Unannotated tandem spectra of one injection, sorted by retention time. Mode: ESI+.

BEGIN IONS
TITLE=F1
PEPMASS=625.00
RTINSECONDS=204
349.184 100
121.089 27
377.142 26
363.163 19
350.187 15
222.149 13
319.137 10
260.202 8
305.158 5
365.158 4
120.081 4
378.146 4
349.373 4
133.086 3
122.093 3
364.166 3
267.113 3
89.060 3
561.338 3
351.190 2
END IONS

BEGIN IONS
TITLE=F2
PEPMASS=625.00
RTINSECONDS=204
349.184 100
350.188 17
363.163 14
121.089 14
377.143 11
222.150 7
260.202 7
365.159 5
319.137 4
349.373 4
305.158 4
133.086 4
89.060 3
351.189 2
120.081 2
364.167 2
END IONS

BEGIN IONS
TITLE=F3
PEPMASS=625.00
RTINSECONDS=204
349.184 100
350.188 14
363.163 10
260.201 8
121.089 7
365.158 5
377.142 5
133.086 4
89.060 4
222.149 4
305.157 3
END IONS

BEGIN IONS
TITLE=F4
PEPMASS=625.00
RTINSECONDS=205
349.184 100
260.201 17
350.187 15
365.157 4
363.163 4
349.373 4
561.337 4
133.087 3
261.204 3
89.060 3
394.231 3
220.133 3
267.115 3
192.139 2
351.190 2
376.222 2
191.082 2
121.089 2
END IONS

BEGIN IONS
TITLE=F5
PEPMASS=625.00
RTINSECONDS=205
349.184 100
260.202 44
350.188 15
561.337 9
261.205 8
394.232 6
220.134 6
267.114 5
312.196 5
192.141 5
334.202 5
376.224 5
365.158 4
347.124 4
191.081 4
255.084 3
133.087 3
201.048 3
84.960 3
112.112 3
136.077 3
279.095 3
245.136 3
174.149 3
363.163 3
120.080 3
150.056 3
495.243 3
91.055 3
377.148 3
349.373 3
89.060 3
121.089 3
206.155 2
158.098 2
172.112 2
END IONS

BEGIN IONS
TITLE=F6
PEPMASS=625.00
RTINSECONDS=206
260.202 100
349.184 76
561.338 32
261.205 18
394.232 17
312.196 16
334.202 15
267.115 13
220.134 13
350.187 10
192.140 9
347.123 9
191.081 9
562.342 9
376.224 8
150.056 8
120.082 7
201.049 6
136.076 6
228.175 6
539.269 6
243.089 6
172.113 6
377.146 6
279.095 6
159.105 5
91.055 5
84.960 5
112.113 5
255.083 5
245.135 5
174.149 5
495.242 5
206.154 5
86.097 5
506.333 4
END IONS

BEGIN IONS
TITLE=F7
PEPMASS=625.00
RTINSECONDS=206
260.201 100
561.337 43
312.196 23
349.184 22
261.205 18
394.231 17
267.114 14
334.202 14
220.133 13
191.081 11
562.340 11
347.122 11
150.055 9
192.139 9
279.095 8
120.081 7
201.047 7
136.076 6
91.054 6
228.175 6
376.224 6
539.268 6
84.960 5
95.050 5
202.123 5
246.185 5
112.113 5
172.112 5
539.355 5
243.088 5
174.149 5
326.176 5
495.241 5
377.145 5
115.055 5
313.200 5
END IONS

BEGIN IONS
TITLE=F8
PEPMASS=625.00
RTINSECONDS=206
260.202 100
561.338 45
312.196 34
347.123 22
394.232 20
191.081 19
261.205 18
267.114 18
220.134 16
562.341 13
192.140 13
334.202 11
150.056 10
120.081 8
349.183 8
121.089 7
136.076 7
201.048 7
279.095 7
246.186 6
228.174 6
313.199 6
84.960 6
539.268 6
91.054 6
172.112 6
95.050 6
114.092 6
158.097 5
135.032 5
539.356 5
146.061 5
376.225 5
375.128 5
112.112 5
503.168 5
END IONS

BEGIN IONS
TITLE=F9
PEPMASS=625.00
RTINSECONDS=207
260.201 100
312.196 44
561.337 33
347.122 28
191.082 26
394.231 21
220.134 21
192.139 19
267.114 18
261.205 18
121.089 10
136.076 9
562.340 9
313.200 8
120.081 8
150.055 8
201.049 8
279.095 7
172.112 7
91.055 7
539.269 6
228.174 6
84.960 6
307.129 6
206.154 6
506.333 6
246.185 5
146.060 5
325.141 5
503.169 5
158.097 5
334.204 5
135.034 5
348.125 5
371.198 5
553.247 5
END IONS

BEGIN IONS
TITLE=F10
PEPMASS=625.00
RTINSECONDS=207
260.202 100
312.197 46
220.134 25
192.139 23
347.123 21
394.232 20
191.082 20
261.205 19
267.115 18
561.339 15
136.076 10
313.200 9
121.089 9
120.081 8
206.155 7
201.049 6
279.095 6
228.174 6
146.061 6
371.198 6
91.054 6
539.268 6
84.960 6
137.084 6
172.113 6
162.091 5
503.167 5
159.104 5
307.128 5
158.096 5
392.216 4
587.139 4
150.056 4
108.082 4
148.076 4
86.097 4
END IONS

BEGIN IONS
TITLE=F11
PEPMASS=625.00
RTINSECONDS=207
260.202 100
312.197 31
261.205 19
394.232 15
192.139 15
220.134 15
267.114 13
347.122 9
191.081 9
136.076 7
206.155 7
121.089 7
228.175 6
313.200 6
120.081 5
172.113 5
371.197 5
146.061 4
561.339 4
539.270 4
159.104 4
392.215 4
503.169 4
201.048 4
158.097 4
137.083 4
84.960 4
587.138 4
91.054 3
279.094 3
160.112 3
506.332 3
465.270 3
553.249 3
511.126 3
86.097 3
END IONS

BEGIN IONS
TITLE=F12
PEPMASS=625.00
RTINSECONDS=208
260.201 100
312.196 20
261.205 18
394.231 11
267.114 9
220.134 7
192.139 7
228.175 6
206.154 5
121.088 4
172.112 4
313.200 4
120.081 4
371.198 4
146.061 3
136.076 3
539.269 3
159.104 3
191.080 3
347.123 3
392.215 3
587.137 3
158.097 3
160.112 3
503.168 3
91.055 2
511.125 2
506.331 2
427.103 2
279.094 2
409.095 2
201.048 2
86.098 2
END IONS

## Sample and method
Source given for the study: cover crops
Preparation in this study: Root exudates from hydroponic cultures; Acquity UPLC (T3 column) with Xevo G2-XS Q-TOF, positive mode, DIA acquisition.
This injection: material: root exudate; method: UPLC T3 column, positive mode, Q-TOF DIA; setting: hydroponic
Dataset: CoverCrop RootExudates LCMS/MS DIA
